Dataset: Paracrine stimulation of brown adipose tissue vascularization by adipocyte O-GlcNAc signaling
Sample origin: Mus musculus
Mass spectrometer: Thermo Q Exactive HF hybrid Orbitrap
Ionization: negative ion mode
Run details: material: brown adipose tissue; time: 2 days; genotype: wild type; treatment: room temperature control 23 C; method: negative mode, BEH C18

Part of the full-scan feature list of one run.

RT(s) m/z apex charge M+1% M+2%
590 457.1792 5.2e4 - - -
590 584.3207 4.7e4 - - -
590 407.1874 4.3e4 - - -
590 309.1741 3.9e4 - - -
590 131.0350 3.8e4 - - -
590 379.1558 3.8e4 - - -
590 814.5023 3.8e4 - - -
590 278.1839 3.8e4 - - -
590 221.1546 3.7e4 - - -
590 215.1287 3.6e4 - - -
590 492.3619 3.5e4 - - -
590 129.0194 3.2e4 - - -
590 360.2487 3.1e4 - - -
590 101.9338 3.0e4 - - -
590 767.5452 3.0e4 - - -
590 403.2639 3.0e4 - - -
590 743.5441 2.8e4 - - -
590 81.2975 2.7e4 - - -
590 231.9317 2.7e4 - - -
590 305.0818 2.6e4 - - -
590 84.8014 2.6e4 - - -
590 337.2054 2.5e4 - - -
590 383.1750 2.3e4 - - -
590 144.9235 2.1e4 - - -
590 146.0823 2.1e4 - - -
590 521.2685 2.0e4 - - -
590 375.2569 2.0e4 - - -
590 450.3151 2.0e4 - - -
590 270.2070 2.0e4 - - -
590 369.2409 1.9e4 - - -
590 234.0394 1.7e4 - - -
590 530.2840 1.5e4 - - -
590 285.2180 1.5e4 - - -
590 104.9538 1.4e4 - - -
590 135.0453 1.3e4 - - -
590 966.5695 1.3e4 - - -
590 157.0507 1.3e4 - - -
590 319.2268 1.2e4 - - -
591 297.2433 2.5e5 - - -
591 788.5259 1.8e5 1 47 17
591 388.1717 1.5e5 - - -
591 321.2195 1.4e5 1 17 -
591 421.2263 9.5e4 1 25 -
591 186.1136 9.2e4 - - -
591 313.2382 6.7e4 - - -
591 548.2981 5.9e4 - - -
591 393.1716 4.5e4 - - -
591 96.9601 4.4e4 - - -
591 529.4226 4.4e4 - - -
591 854.5952 3.6e4 1 49 -
591 440.1506 3.2e4 - - -
591 97.0118 3.2e4 - - -
591 421.1867 2.8e4 - - -
591 305.2307 2.2e4 - - -
591 852.5797 1.8e4 - - -
591 291.1964 1.8e4 - - -
591 459.3268 1.5e4 - - -
591 193.0353 1.5e4 - - -
591 110.0248 1.3e4 - - -
591 140.0354 1.3e4 - - -
591 153.0194 1.3e4 - - -
591 98.0247 1.2e4 - - -
592 535.3031 3.1e5 - - -
592 658.3345 1.5e5 - - -
592 634.3346 1.4e5 - - -
592 239.0595 6.7e4 - - -
592 449.2670 6.2e4 - - -
592 497.2879 4.1e4 - - -
592 233.0469 4.0e4 - - -
592 337.2747 2.3e4 - - -
592 277.1226 2.2e4 - - -
592 172.0980 1.5e4 - - -
592 309.2434 1.5e4 - - -
592 610.3379 1.4e4 - - -
592 167.9749 1.4e4 - - -
592 239.1287 1.3e4 - - -
592 126.0310 1.2e4 - - -
592 81.8092 2.0e5 - - -
592 422.2675 1.7e5 - - -
592 386.2733 1.4e5 - - -
592 614.3473 6.6e4 - - -
592 570.2814 4.4e4 - - -
592 160.0980 3.4e4 - - -
592 112.9831 2.7e4 - - -
593 392.3165 2.0e5 - - -
593 145.0507 4.7e4 - - -
593 557.3211 3.0e4 - - -
593 135.0848 2.9e5 - - -
593 677.4573 2.5e5 1 46 -
593 1035.6634 1.1e5 1 56 -
593 135.0864 8.6e4 - - -
593 208.2468 7.0e4 - - -
593 135.3354 5.2e4 - - -
593 103.4900 5.0e4 - - -
593 532.2981 2.9e4 - - -
594 325.6025 3.1e5 - - -
594 328.8752 2.9e5 - - -
594 327.6375 2.3e5 - - -
594 640.3477 2.2e5 1 43 -
594 82.0612 1.3e5 - - -
594 161.0457 1.2e5 - - -
594 302.9847 1.1e5 - - -
594 191.1806 1.0e5 - - -
594 659.5083 9.4e4 1 61 -
594 326.5983 8.2e4 - - -
594 328.2695 6.9e4 - - -
594 373.2395 6.6e4 - - -
594 229.1960 6.5e4 - - -
594 568.3255 4.8e4 - - -
594 82.3113 4.6e4 - - -
594 848.5844 2.6e4 - - -
594 217.1081 2.1e4 - - -
594 93.0345 1.9e4 - - -
594 328.2474 2.1e5 - - -
594 113.0714 1.5e5 - - -
594 530.3012 1.0e5 - - -
594 256.2360 4.7e4 - - -
594 598.2898 2.6e4 - - -
595 520.2649 2.2e5 - - -
595 601.3260 9.4e4 - - -
595 673.5255 4.1e4 - - -
595 212.9792 3.0e4 - - -
595 185.1183 2.5e4 - - -
595 427.1579 2.2e4 - - -
596 75.8092 1.4e5 - - -
596 354.3014 1.3e5 - - -
596 179.0350 5.0e4 - - -
596 130.0510 2.8e4 - - -
597 439.2074 3.1e5 - - -
597 339.2090 2.3e5 - - -
597 388.2105 9.6e4 - - -
597 201.1132 4.5e4 - - -
597 144.9648 3.4e4 - - -
597 171.0664 3.3e4 - - -
597 303.5927 1.9e5 - - -
597 635.5088 1.6e5 1 35 -
597 301.7784 1.4e5 - - -
597 349.2384 1.4e5 - - -
597 824.5826 1.4e5 - - -
597 304.6974 1.3e5 - - -
597 76.0611 1.2e5 - - -
597 259.2430 9.6e4 - - -
597 556.3182 7.0e4 - - -
597 304.6905 5.8e4 - - -
597 557.3360 3.7e4 - - -
597 178.0510 3.7e4 - - -
597 144.0667 3.6e4 - - -
597 133.1063 2.7e4 - - -
598 303.5882 3.1e5 - - -
598 141.5886 1.5e5 - - -
598 412.2886 1.4e5 - - -
598 594.3414 9.4e4 - - -
598 702.3231 7.6e4 - - -
598 241.2172 4.9e4 - - -
598 748.5222 3.4e4 - - -
599 506.3244 2.7e5 1 39 -
599 598.3360 2.1e5 - - -
599 440.3379 2.0e5 - - -
599 395.2624 9.3e4 - - -
599 101.0244 9.2e4 - - -
599 294.1790 7.4e4 - - -
599 168.9894 7.0e4 - - -
599 133.9918 4.9e4 - - -
599 421.2264 1.9e5 - - -
599 365.2370 1.8e5 - - -
599 279.9183 1.7e5 - - -
599 302.9861 1.3e5 - - -
599 338.1970 9.0e4 - - -
599 381.2469 8.4e4 - - -
599 611.5092 7.0e4 - - -
599 101.9338 5.2e4 - - -
599 269.1309 4.6e4 - - -
600 277.9476 3.1e5 - - -
600 280.5267 2.7e5 - - -
600 70.0609 2.7e5 - - -
600 764.5269 2.5e5 1 60 -
600 293.1795 2.3e5 - - -
600 415.2077 1.9e5 - - -
600 614.2701 1.9e5 - - -
600 774.5474 1.4e5 1 56 -
600 379.1581 1.4e5 - - -
600 633.5108 1.2e5 - - -
600 389.2461 1.2e5 - - -
600 277.9539 1.2e5 - - -
600 96.9696 1.1e5 - - -
600 280.8427 1.0e5 - - -
600 279.9448 1.0e5 - - -
600 280.5199 1.0e5 - - -
600 70.3111 9.1e4 - - -
600 367.2314 8.0e4 - - -
600 152.9864 7.1e4 - - -
600 256.2279 6.2e4 - - -
600 208.2469 6.0e4 - - -
600 773.5366 6.0e4 - - -
600 592.3618 4.9e4 - - -
600 180.0337 4.7e4 - - -
600 466.1663 4.7e4 - - -
600 854.5956 4.5e4 - - -
600 127.0150 3.9e4 - - -
600 353.2153 2.1e5 - - -
600 315.2092 2.1e5 - - -
600 291.2331 1.5e5 - - -
600 367.2851 1.4e5 - - -
600 769.5051 1.1e5 1 60 -
600 742.5405 1.1e5 - - -
600 309.1735 1.1e5 - - -
600 187.0976 6.9e4 - - -
600 321.2102 6.9e4 - - -
600 81.2975 6.8e4 - - -
600 77.7935 6.3e4 - - -
600 233.1029 6.1e4 - - -
600 247.9788 5.7e4 - - -
600 152.9960 5.5e4 - - -
600 227.1289 4.9e4 - - -
600 144.9236 4.6e4 - - -
600 94.9807 3.7e4 - - -
600 213.1496 3.2e4 - - -
601 528.3084 2.9e5 1 26 -
601 149.8322 2.9e5 - - -
601 380.3169 2.2e5 - - -
601 500.3374 1.9e5 - - -
601 128.0354 1.7e5 - - -
601 459.2934 1.3e5 - - -
601 492.3089 9.2e4 - - -
601 130.9442 7.2e4 - - -
601 125.0010 5.6e4 - - -
601 422.2300 3.8e4 - - -
601 100.9336 3.1e5 - - -
601 466.3535 3.1e5 1 29 -
601 344.2805 1.7e5 - - -
601 735.2968 1.1e5 - - -
601 489.2980 5.4e4 - - -
601 522.3188 5.3e4 - - -
601 215.1287 4.6e4 - - -
601 164.0718 4.4e4 - - -
601 271.2276 4.3e4 - - -
601 416.2113 3.5e4 - - -
601 233.1545 2.9e4 - - -
602 870.5509 1.0e5 - - -
602 327.2901 8.0e4 - - -
602 469.3722 4.4e4 - - -
602 624.3531 3.9e4 - - -
602 142.0510 3.8e4 - - -
602 861.5535 2.5e4 - - -
602 476.2776 1.9e4 - - -
602 939.5401 1.6e4 - - -
602 215.1651 1.3e4 - - -
603 368.3170 1.4e5 - - -
603 497.3955 2.3e4 - - -
603 500.2774 2.1e4 - - -
603 484.9536 1.7e4 - - -
603 414.3225 1.5e4 - - -
603 592.3233 5.8e4 - - -
603 185.0819 2.9e4 - - -
603 157.0871 2.6e4 - - -
603 631.4724 2.0e4 - - -
603 776.5267 2.0e4 - - -
603 251.2015 1.5e4 - - -
603 833.6075 1.4e4 - - -
604 82.3136 2.4e5 - - -
604 365.2250 1.1e5 - - -
604 465.2230 1.0e5 1 31 -
604 328.8440 9.1e4 - - -
604 82.3143 6.9e4 - - -
604 82.5644 6.0e4 - - -
604 414.2260 5.7e4 - - -
604 661.5241 5.2e4 - - -
604 329.6505 4.4e4 - - -
604 329.6568 4.1e4 - - -
604 367.2219 3.4e4 - - -
604 341.2481 3.1e4 - - -
604 313.2385 3.0e4 - - -
604 533.2096 2.6e4 - - -
604 355.3219 2.2e4 - - -
604 464.3141 2.2e4 - - -
604 147.0300 1.7e4 - - -
604 429.1738 1.7e4 - - -
604 675.5410 1.3e4 - - -
605 109.0726 1.1e5 - - -
605 572.2583 1.0e5 - - -
605 109.0738 3.2e4 - - -
605 521.2600 2.9e4 - - -
605 640.2466 2.6e4 - - -
605 494.2416 2.6e4 - - -
605 447.2963 1.9e4 - - -
605 419.3010 1.8e4 - - -
605 592.3618 1.8e5 1 28 -
605 554.3468 1.2e5 1 32 -
605 335.2200 5.6e4 1 19 -
605 622.3352 1.5e4 - - -
606 375.2752 9.6e4 - - -
606 428.3169 3.3e4 - - -
606 364.2106 3.1e4 - - -
606 146.9661 2.4e4 - - -
606 550.3137 2.4e4 - - -
607 370.2961 1.3e5 1 22 -
607 466.2934 7.7e4 - - -
607 504.3088 6.5e4 1 30 -
607 157.0119 4.5e4 - - -
607 403.2640 3.0e4 - - -
607 220.9654 2.8e4 - - -
607 117.0558 1.8e4 - - -
607 317.2485 7.5e4 1 21 -
607 360.2673 3.4e4 - - -
607 288.9527 2.7e4 - - -
607 143.0714 1.9e4 - - -
607 356.9402 1.4e4 - - -
607 361.1632 1.3e4 - - -
608 75.0087 1.1e5 - - -
608 115.9207 8.7e4 - - -
608 394.3325 7.6e4 - - -
608 526.3501 7.3e4 - - -
608 365.2251 4.6e4 - - -
608 550.3501 3.8e4 - - -
608 887.5680 2.4e4 1 58 -
608 157.0507 1.7e4 - - -
608 145.0507 5.7e4 - - -
608 390.2259 4.8e4 1 26 -
608 342.2475 3.4e4 - - -
608 313.0781 2.2e4 - - -
608 94.0298 1.7e4 - - -
608 144.0456 1.6e4 - - -
608 473.3070 1.5e4 - - -
608 357.2620 1.4e4 - - -
608 111.0088 1.4e4 - - -
608 381.2470 1.3e4 - - -
609 76.3135 2.8e5 - - -
609 265.1476 2.6e5 - - -
609 441.2230 2.0e5 1 27 -
609 530.2856 1.4e5 1 29 -
609 190.1085 1.4e5 - - -
609 298.1562 1.1e5 - - -
609 179.0350 1.0e5 - - -
609 341.2251 9.9e4 - - -
609 611.5059 9.8e4 1 45 -
609 637.5242 8.8e4 1 44 -
609 76.3142 8.6e4 - - -
609 351.2539 8.4e4 - - -
609 509.2103 7.8e4 - - -
609 76.5643 6.2e4 - - -
609 115.5766 4.9e4 - - -
609 137.0245 4.3e4 - - -
609 353.2155 4.3e4 1 25 -
609 117.0194 3.9e4 - - -
609 381.2596 3.8e4 - - -
609 236.1052 3.6e4 - - -
609 577.1985 3.6e4 - - -
609 598.2737 3.5e4 - - -
609 405.1737 3.5e4 - - -
609 651.5401 3.3e4 - - -
609 309.1739 3.2e4 - - -
609 438.2986 3.0e4 - - -
609 180.0337 2.9e4 - - -
609 173.1183 2.5e4 - - -
609 99.0088 2.5e4 - - -
609 183.0102 2.1e4 - - -
609 367.2306 2.0e4 - - -
609 173.1019 2.0e4 - - -
609 133.0507 1.8e4 - - -
609 353.2004 1.7e4 - - -
609 383.2566 1.6e4 - - -
609 77.7935 1.6e4 - - -
609 128.0102 1.5e4 - - -
609 790.5414 1.5e4 - - -
609 217.1081 1.5e4 - - -
609 298.2468 1.4e4 - - -
609 321.2102 1.4e4 - - -
609 183.0333 1.4e4 - - -
609 243.1964 1.4e4 - - -
609 99.9258 1.3e4 - - -
609 84.8014 1.3e4 - - -
609 152.0354 1.3e4 - - -
609 126.9529 1.2e4 - - -
610 165.9791 3.0e5 1 7 10
610 766.5427 1.1e5 1 52 -
610 263.1650 8.3e4 - - -
610 181.0718 8.0e4 - - -
610 87.0087 6.7e4 - - -
610 459.2935 6.1e4 - - -
610 204.1241 6.0e4 - - -
610 743.5443 4.8e4 - - -
610 160.0980 4.7e4 - - -
610 369.2409 3.6e4 - - -
610 379.2779 2.9e4 - - -
610 278.1840 2.5e4 - - -
610 127.0401 2.0e4 - - -
610 580.3619 1.7e4 - - -
610 81.2975 1.6e4 - - -
610 181.9918 1.5e4 - - -
610 313.2746 1.5e4 - - -
610 323.1685 1.4e4 - - -
610 309.1527 1.3e4 - - -
610 283.1370 1.3e4 - - -
610 249.1494 1.2e4 - - -
610 429.3026 1.8e4 - - -
610 116.9209 1.6e4 - - -
610 405.3041 1.3e4 - - -
611 401.2907 1.4e5 1 26 -
611 391.2620 1.4e5 - - -
611 585.5100 1.3e5 1 36 18
